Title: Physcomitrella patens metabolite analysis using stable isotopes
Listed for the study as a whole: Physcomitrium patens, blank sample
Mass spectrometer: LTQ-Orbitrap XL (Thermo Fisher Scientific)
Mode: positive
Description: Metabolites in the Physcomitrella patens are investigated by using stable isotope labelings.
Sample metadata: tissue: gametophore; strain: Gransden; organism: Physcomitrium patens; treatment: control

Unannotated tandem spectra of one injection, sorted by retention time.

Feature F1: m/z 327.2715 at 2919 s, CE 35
{"mzs": [143.084, 213.107, 227.061, 249.229, 281.223, 291.319, 309.190], "intensities": [3, 8, 5, 8, 4, 5, 100]}

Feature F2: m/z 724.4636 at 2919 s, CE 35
{"mzs": [293.164, 337.084, 354.044, 370.317, 375.188, 474.112, 478.376, 497.547, 499.294, 509.365, 539.229, 565.237, 581.325, 612.625, 618.223, 626.171, 633.188, 637.536, 639.676, 643.811, 648.497, 652.585, 653.512, 666.552, 675.499, 693.207, 705.390, 706.458], "intensities": [13, 17, 9, 11, 17, 9, 9, 24, 16, 9, 12, 19, 18, 49, 12, 9, 13, 20, 33, 10, 9, 9, 14, 13, 9, 25, 45, 100]}

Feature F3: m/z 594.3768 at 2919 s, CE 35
{"mzs": [184.101, 411.486, 575.785, 576.441], "intensities": [100, 4, 3, 3]}

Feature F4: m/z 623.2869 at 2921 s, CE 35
{"mzs": [545.363, 546.349, 561.334, 605.262, 606.285], "intensities": [15, 6, 4, 100, 34]}

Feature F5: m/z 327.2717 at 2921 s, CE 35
{"mzs": [129.137, 143.155, 213.187, 227.146, 249.132, 281.144, 291.341, 309.158], "intensities": [5, 3, 7, 7, 10, 3, 5, 100]}

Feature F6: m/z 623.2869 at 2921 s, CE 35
{"mzs": [545.299, 546.417, 605.310, 606.231], "intensities": [13, 16, 84, 100]}

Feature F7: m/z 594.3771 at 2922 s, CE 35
{"mzs": [184.193, 534.332, 575.603, 576.353], "intensities": [100, 4, 5, 3]}

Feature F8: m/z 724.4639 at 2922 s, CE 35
{"mzs": [349.188, 407.404, 426.397, 434.284, 471.418, 472.387, 505.854, 509.259, 521.349, 542.572, 567.456, 587.865, 607.336, 612.840, 622.750, 625.415, 647.322, 652.403, 653.230, 668.217, 669.562, 671.129, 675.407, 692.923, 696.504, 706.191, 707.358, 715.347], "intensities": [14, 16, 15, 14, 17, 20, 22, 14, 17, 14, 26, 32, 16, 21, 25, 20, 14, 17, 28, 16, 20, 16, 33, 16, 14, 100, 37, 34]}

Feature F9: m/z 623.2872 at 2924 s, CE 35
{"mzs": [545.372, 546.421, 561.386, 605.311, 606.256], "intensities": [14, 6, 4, 100, 35]}

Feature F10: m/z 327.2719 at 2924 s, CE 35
{"mzs": [129.088, 213.140, 227.101, 291.265, 309.258], "intensities": [5, 8, 6, 4, 100]}

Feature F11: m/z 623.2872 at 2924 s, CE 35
{"mzs": [545.328, 546.311, 605.332, 606.234], "intensities": [11, 17, 75, 100]}

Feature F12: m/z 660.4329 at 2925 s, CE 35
{"mzs": [201.077, 337.141, 367.096, 403.056, 445.457, 463.304, 480.815, 481.436, 586.467, 607.273, 625.126, 641.491, 642.452], "intensities": [11, 18, 3, 4, 11, 100, 16, 27, 3, 23, 8, 6, 7]}

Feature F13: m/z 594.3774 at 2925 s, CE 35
{"mzs": [184.110], "intensities": [100]}

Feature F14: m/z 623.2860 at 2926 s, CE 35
{"mzs": [545.310, 546.333, 561.361, 605.275, 606.271], "intensities": [14, 7, 4, 100, 34]}

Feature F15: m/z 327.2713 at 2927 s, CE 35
{"mzs": [129.102, 143.072, 154.996, 213.216, 227.107, 249.309, 291.192, 309.159], "intensities": [4, 3, 3, 6, 6, 8, 5, 100]}

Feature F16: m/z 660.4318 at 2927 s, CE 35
{"mzs": [201.190, 263.056, 337.288, 347.343, 353.286, 365.204, 367.315, 411.375, 445.404, 463.431, 481.253, 607.336, 611.546, 624.112, 625.238, 642.311, 643.131], "intensities": [32, 4, 39, 6, 5, 5, 9, 3, 21, 100, 53, 23, 4, 6, 9, 18, 4]}

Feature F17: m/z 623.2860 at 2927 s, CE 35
{"mzs": [545.302, 546.399, 605.253, 606.250], "intensities": [8, 13, 44, 100]}

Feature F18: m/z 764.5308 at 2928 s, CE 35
{"mzs": [309.189, 335.329, 411.098, 451.539, 461.550, 473.308, 475.568, 483.240, 489.433, 493.440, 507.148, 515.533, 562.670, 567.385, 585.393, 589.652, 603.451, 609.424, 651.426, 652.377, 661.425, 675.221, 705.365, 728.953, 729.688, 733.165, 745.406, 746.480], "intensities": [8, 8, 6, 5, 5, 4, 6, 4, 8, 7, 7, 6, 10, 30, 100, 4, 9, 5, 6, 13, 9, 5, 5, 18, 14, 6, 16, 12]}

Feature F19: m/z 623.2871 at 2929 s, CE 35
{"mzs": [545.304, 546.389, 561.251, 605.261, 606.268], "intensities": [16, 7, 4, 100, 35]}

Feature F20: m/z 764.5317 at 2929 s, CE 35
{"mzs": [335.318, 401.286, 475.570, 493.369, 508.422, 567.373, 585.496, 651.597, 719.149, 729.368, 745.435, 746.606], "intensities": [6, 3, 5, 5, 4, 24, 100, 6, 4, 9, 5, 19]}

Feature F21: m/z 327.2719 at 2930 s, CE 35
{"mzs": [129.157, 143.165, 213.141, 249.294, 281.304, 291.263, 309.165], "intensities": [3, 4, 8, 8, 3, 3, 100]}

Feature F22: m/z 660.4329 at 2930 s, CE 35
{"mzs": [201.114, 337.313, 381.068, 463.265, 480.265, 481.280, 537.260, 607.212, 624.697, 625.491, 641.707, 642.541, 643.366], "intensities": [23, 24, 4, 100, 3, 30, 3, 5, 6, 6, 6, 6, 3]}

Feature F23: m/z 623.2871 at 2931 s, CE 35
{"mzs": [545.320, 546.279, 605.426, 606.262], "intensities": [7, 15, 59, 100]}

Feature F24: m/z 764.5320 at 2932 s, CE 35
{"mzs": [307.231, 335.268, 567.468, 585.396, 729.352], "intensities": [3, 4, 13, 100, 5]}

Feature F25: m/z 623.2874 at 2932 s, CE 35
{"mzs": [545.346, 605.275], "intensities": [15, 100]}

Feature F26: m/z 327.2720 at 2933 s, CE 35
{"mzs": [129.152, 143.144, 155.137, 213.197, 227.222, 249.254, 291.242, 309.288], "intensities": [4, 4, 4, 7, 5, 8, 4, 100]}

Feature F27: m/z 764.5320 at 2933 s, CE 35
{"mzs": [320.373, 429.269, 455.435, 469.403, 481.221, 494.494, 497.274, 515.500, 516.518, 568.679, 585.677, 586.525, 591.749, 622.451, 633.399, 653.498, 674.006, 675.688, 695.294, 706.301, 712.347, 716.549, 721.626, 729.436, 730.298, 737.905, 747.421, 748.290], "intensities": [4, 7, 4, 7, 4, 6, 5, 8, 8, 19, 19, 100, 6, 10, 7, 10, 8, 4, 12, 7, 5, 9, 4, 6, 13, 5, 23, 9]}

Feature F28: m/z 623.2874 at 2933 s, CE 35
{"mzs": [545.282, 546.335, 605.230, 606.351], "intensities": [6, 13, 42, 100]}

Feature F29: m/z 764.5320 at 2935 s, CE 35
{"mzs": [335.254, 567.504, 585.425, 729.498], "intensities": [5, 15, 100, 4]}

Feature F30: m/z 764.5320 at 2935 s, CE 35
{"mzs": [216.206, 232.260, 335.160, 335.869, 382.201, 456.989, 459.339, 482.322, 484.975, 487.410, 489.445, 492.857, 509.464, 512.507, 523.532, 527.414, 568.348, 585.458, 586.504, 629.622, 635.117, 666.246, 684.075, 705.464, 719.820, 730.661, 747.669, 748.461], "intensities": [8, 6, 19, 9, 6, 7, 5, 6, 13, 6, 9, 6, 6, 9, 9, 11, 43, 45, 100, 6, 8, 8, 7, 14, 8, 6, 30, 7]}

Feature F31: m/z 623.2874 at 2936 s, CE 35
{"mzs": [545.388, 605.270], "intensities": [14, 100]}

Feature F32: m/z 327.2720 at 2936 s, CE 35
{"mzs": [143.140, 213.040, 227.086, 249.243, 291.225, 309.301], "intensities": [3, 6, 4, 9, 3, 100]}

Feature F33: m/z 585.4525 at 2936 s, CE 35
{"mzs": [287.234, 307.288, 309.359, 335.352, 337.393, 341.411, 355.208, 381.217, 397.442, 405.277, 419.376, 447.421, 449.399, 461.304, 475.381, 483.374, 487.399, 489.279, 493.540, 497.327, 501.303, 503.354, 511.452, 515.442, 529.362, 549.442, 566.980, 567.588], "intensities": [4, 4, 4, 7, 4, 4, 4, 4, 4, 5, 4, 4, 4, 7, 23, 4, 11, 6, 48, 6, 5, 4, 22, 5, 9, 7, 17, 100]}

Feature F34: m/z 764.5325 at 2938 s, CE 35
{"mzs": [335.257, 567.438, 585.376, 729.333], "intensities": [5, 14, 100, 6]}

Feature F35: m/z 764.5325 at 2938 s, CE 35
{"mzs": [253.292, 335.393, 353.416, 406.914, 487.720, 493.774, 494.521, 498.479, 505.026, 512.181, 523.364, 559.355, 567.649, 568.654, 571.597, 585.340, 586.431, 637.467, 652.540, 677.847, 705.348, 715.456, 719.220, 724.056, 730.059, 747.444, 749.459], "intensities": [4, 5, 4, 4, 4, 5, 6, 4, 3, 5, 3, 4, 12, 13, 3, 26, 100, 6, 4, 3, 4, 4, 3, 4, 8, 13, 10]}

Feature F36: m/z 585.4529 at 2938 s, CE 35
{"mzs": [213.241, 241.211, 309.322, 335.330, 337.365, 383.287, 409.426, 423.234, 447.423, 449.299, 461.419, 473.458, 475.392, 487.491, 489.456, 493.404, 501.479, 511.403, 515.389, 529.577, 549.460, 567.361], "intensities": [3, 3, 4, 4, 4, 3, 4, 3, 4, 3, 5, 5, 18, 6, 3, 43, 4, 18, 6, 5, 6, 100]}

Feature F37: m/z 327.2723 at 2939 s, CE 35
{"mzs": [129.078, 143.110, 155.058, 213.144, 227.156, 249.238, 291.176, 309.183], "intensities": [5, 4, 4, 6, 5, 7, 4, 100]}

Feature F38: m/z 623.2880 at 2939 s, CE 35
{"mzs": [545.357, 605.237], "intensities": [14, 100]}

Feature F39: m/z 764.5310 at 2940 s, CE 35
{"mzs": [335.265, 567.411, 585.364, 729.271], "intensities": [5, 16, 100, 5]}

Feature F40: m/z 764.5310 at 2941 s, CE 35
{"mzs": [335.410, 336.380, 391.401, 444.504, 469.661, 489.905, 497.492, 504.589, 512.345, 534.215, 550.175, 565.385, 568.134, 568.782, 585.708, 586.529, 627.141, 630.879, 653.298, 673.101, 679.626, 707.615, 719.586, 727.519, 730.479, 746.841, 747.686], "intensities": [5, 5, 5, 10, 4, 5, 5, 10, 11, 3, 7, 4, 20, 12, 44, 100, 3, 5, 7, 13, 6, 11, 4, 5, 8, 19, 5]}

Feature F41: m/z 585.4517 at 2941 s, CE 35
{"mzs": [299.296, 307.277, 309.312, 333.197, 335.290, 341.404, 351.303, 355.305, 367.350, 369.298, 377.314, 401.324, 409.408, 447.225, 457.476, 461.433, 463.388, 473.374, 475.377, 487.434, 489.344, 493.390, 501.325, 511.449, 515.358, 529.397, 549.477, 567.421], "intensities": [3, 4, 4, 4, 5, 4, 4, 3, 4, 3, 3, 3, 4, 5, 3, 5, 4, 4, 17, 6, 4, 45, 6, 19, 8, 7, 5, 100]}

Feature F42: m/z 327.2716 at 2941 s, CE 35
{"mzs": [129.060, 213.092, 227.160, 249.297, 281.211, 309.197], "intensities": [6, 6, 6, 8, 3, 100]}

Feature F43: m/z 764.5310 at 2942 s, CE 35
{"mzs": [266.205, 283.091, 296.281, 318.378, 337.285, 345.026, 363.397, 408.332, 409.263, 463.468, 476.308, 503.186, 557.095, 565.640, 569.252, 584.656, 585.495, 587.274, 588.054, 596.700, 607.625, 676.297, 685.172, 699.330, 723.790, 731.403, 748.547, 749.572], "intensities": [12, 6, 7, 8, 11, 8, 12, 13, 7, 7, 9, 11, 17, 8, 12, 10, 28, 100, 29, 6, 8, 10, 29, 13, 19, 24, 34, 9]}

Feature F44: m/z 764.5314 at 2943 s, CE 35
{"mzs": [335.339, 567.411, 585.419, 729.248], "intensities": [5, 15, 100, 5]}

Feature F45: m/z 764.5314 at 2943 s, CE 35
{"mzs": [279.290, 391.262, 394.414, 443.355, 452.192, 456.724, 463.525, 475.347, 476.322, 494.232, 501.351, 527.369, 545.245, 564.283, 568.283, 585.683, 586.434, 595.544, 621.209, 622.089, 623.353, 637.244, 649.298, 716.101, 729.067, 730.134, 747.295], "intensities": [6, 6, 9, 4, 6, 6, 5, 4, 27, 5, 24, 11, 5, 7, 15, 50, 100, 5, 5, 6, 8, 16, 4, 5, 6, 11, 18]}

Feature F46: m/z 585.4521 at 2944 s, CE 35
{"mzs": [299.302, 307.369, 309.308, 311.273, 333.351, 335.403, 337.184, 351.354, 353.195, 355.429, 383.333, 419.392, 433.395, 447.405, 461.329, 473.450, 475.399, 487.336, 489.410, 493.444, 497.374, 501.419, 511.388, 515.348, 529.451, 531.410, 549.480, 567.381], "intensities": [3, 4, 7, 3, 4, 6, 5, 3, 3, 4, 3, 3, 4, 5, 8, 7, 22, 7, 5, 43, 4, 8, 21, 7, 5, 4, 9, 100]}

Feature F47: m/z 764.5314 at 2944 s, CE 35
{"mzs": [233.945, 303.115, 307.253, 328.225, 361.369, 412.184, 461.361, 467.218, 513.020, 532.433, 564.363, 569.554, 576.156, 579.310, 586.315, 587.414, 605.496, 641.345, 649.344, 654.359, 663.385, 685.481, 706.103, 723.027, 725.258, 731.215, 747.954, 748.931], "intensities": [6, 7, 10, 7, 6, 9, 11, 18, 8, 6, 10, 15, 7, 7, 44, 100, 13, 15, 8, 15, 11, 6, 18, 7, 10, 15, 19, 24]}

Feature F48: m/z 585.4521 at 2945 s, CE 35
{"mzs": [231.153, 241.296, 307.342, 309.301, 333.212, 335.281, 337.388, 381.363, 395.411, 447.397, 457.446, 461.394, 474.487, 475.459, 476.491, 487.377, 488.547, 493.450, 494.507, 501.437, 511.331, 512.452, 515.502, 529.466, 530.474, 549.446, 567.467, 568.481], "intensities": [6, 6, 5, 6, 7, 6, 7, 5, 7, 7, 5, 5, 6, 20, 16, 12, 6, 47, 36, 7, 21, 19, 6, 8, 5, 9, 100, 87]}

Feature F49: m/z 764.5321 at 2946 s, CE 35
{"mzs": [307.308, 335.240, 567.437, 585.413, 729.432], "intensities": [3, 5, 13, 100, 4]}

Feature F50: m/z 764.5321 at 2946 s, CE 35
{"mzs": [311.308, 317.315, 341.397, 379.673, 398.083, 416.260, 445.358, 446.483, 451.708, 457.230, 458.464, 462.229, 478.652, 502.614, 511.796, 517.069, 539.348, 585.391, 586.488, 595.241, 633.196, 659.678, 661.567, 662.670, 679.532, 705.809, 730.231, 747.318], "intensities": [7, 8, 4, 11, 9, 9, 6, 9, 4, 15, 10, 5, 6, 8, 10, 14, 4, 14, 100, 12, 12, 4, 7, 6, 14, 28, 5, 46]}

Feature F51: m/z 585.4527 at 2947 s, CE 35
{"mzs": [231.162, 305.192, 307.273, 309.224, 327.320, 333.308, 335.217, 337.332, 351.388, 381.371, 395.425, 435.323, 447.478, 461.348, 463.431, 473.475, 475.474, 487.529, 489.451, 493.504, 501.395, 503.382, 511.377, 515.453, 529.459, 549.547, 566.832, 567.445], "intensities": [3, 4, 5, 5, 3, 3, 6, 5, 4, 4, 4, 3, 4, 9, 6, 5, 21, 7, 4, 48, 6, 4, 22, 7, 6, 7, 7, 100]}
